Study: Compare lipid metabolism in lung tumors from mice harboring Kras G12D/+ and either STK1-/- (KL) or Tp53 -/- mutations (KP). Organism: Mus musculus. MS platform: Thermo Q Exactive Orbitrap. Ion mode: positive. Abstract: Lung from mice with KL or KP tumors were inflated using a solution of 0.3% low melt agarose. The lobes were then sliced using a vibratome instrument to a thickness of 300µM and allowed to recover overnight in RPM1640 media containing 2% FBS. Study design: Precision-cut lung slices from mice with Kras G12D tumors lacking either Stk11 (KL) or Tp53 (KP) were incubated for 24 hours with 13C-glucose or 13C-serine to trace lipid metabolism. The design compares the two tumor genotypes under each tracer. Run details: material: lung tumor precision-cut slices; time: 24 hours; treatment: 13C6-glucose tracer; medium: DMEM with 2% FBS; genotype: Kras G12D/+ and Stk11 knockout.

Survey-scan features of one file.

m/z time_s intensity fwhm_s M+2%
258.110 92 1.1e8 8 1
261.120 92 4.8e7 8 1
490.963 105 1.0e7 27 -
408.960 105 9.7e6 28 -
260.928 108 9.7e6 23 -
283.102 111 3.1e7 24 -
280.092 112 8.1e7 23 -
296.066 112 5.3e7 25 7
433.004 112 2.2e7 37 -
299.076 112 2.1e7 25 -
515.007 112 1.9e7 34 -
362.095 112 1.2e7 19 -
268.998 114 6.9e7 41 -
351.001 119 1.0e7 40 -
284.972 122 1.4e7 31 -
266.173 239 2.1e7 23 1
282.204 289 2.1e7 7 1
378.212 304 1.0e7 5 2
365.277 337 1.6e7 7 -
279.232 339 1.7e7 7 2
343.295 340 1.9e8 7 2
301.285 351 3.1e7 6 1
304.299 355 1.4e7 8 2
468.389 357 9.9e6 5 4
319.284 358 1.4e7 5 1
336.310 358 1.3e7 5 1
424.363 358 1.1e7 5 3
460.294 358 1.3e7 5 4
380.337 358 1.2e7 5 2
399.250 373 7.2e7 5 2
267.172 373 1.9e7 6 1
372.311 376 2.5e7 5 5
468.308 378 4.2e7 5 4
371.327 383 1.2e8 5 3
268.263 383 1.4e7 5 2
468.308 388 1.0e8 6 5
490.290 388 1.0e7 5 4
471.318 389 1.2e7 6 -
494.324 392 6.0e7 7 5
332.331 398 2.3e7 9 2
329.316 400 1.7e7 6 2
497.333 402 1.2e7 7 4
494.324 402 1.3e8 7 5
516.306 404 1.3e7 7 4
679.477 405 1.5e7 5 103
683.490 405 1.3e7 6 -
669.444 405 1.0e7 6 44
666.434 405 1.2e7 6 19
677.471 405 1.1e7 6 -
424.342 410 1.1e7 5 4
520.340 410 5.5e7 5 6
523.349 411 1.1e7 5 4
568.340 412 2.7e7 5 6
544.340 412 4.0e7 6 6
487.355 413 1.7e7 6 4
482.324 413 1.3e7 5 4
502.293 417 1.6e7 6 3
526.293 417 1.0e7 6 6
520.340 421 1.0e8 6 5
568.339 421 7.1e7 5 7
523.349 421 1.9e7 6 3
590.321 421 9.8e6 6 6
544.339 422 8.5e7 5 6
547.349 422 1.4e7 5 4
542.322 422 1.4e7 6 -
566.322 422 1.1e7 6 -
400.342 427 1.4e8 6 4
502.292 427 5.1e7 6 5
526.292 427 3.7e7 6 5
478.293 427 1.3e7 6 4
496.340 427 3.9e8 6 5
499.349 427 3.9e7 6 3
454.292 434 1.2e7 5 3
346.274 435 8.4e7 5 3
351.229 435 1.8e7 5 3
580.361 435 9.9e6 6 5
594.376 436 1.3e7 5 6
496.340 440 1.2e9 6 5
499.348 440 1.1e8 6 4
509.382 440 1.0e7 6 -
511.389 440 1.0e7 7 -
518.321 443 5.2e7 11 4
522.355 443 2.3e7 6 6
426.357 443 1.8e7 6 5
454.293 446 6.7e7 6 4
457.302 447 1.3e7 6 3
352.321 454 4.7e7 6 2
522.355 455 9.0e7 6 7
525.365 455 2.3e7 6 10
544.337 455 1.3e7 11 6
417.336 457 2.0e7 6 4
399.326 458 1.1e7 7 4
348.290 460 1.4e7 6 3
650.439 461 2.0e7 13 9
353.245 461 9.7e6 5 -
420.332 461 4.2e7 5 3
480.309 461 2.4e7 5 5
518.322 462 2.2e7 5 4
425.287 462 1.7e7 5 2
704.447 462 1.4e7 5 10
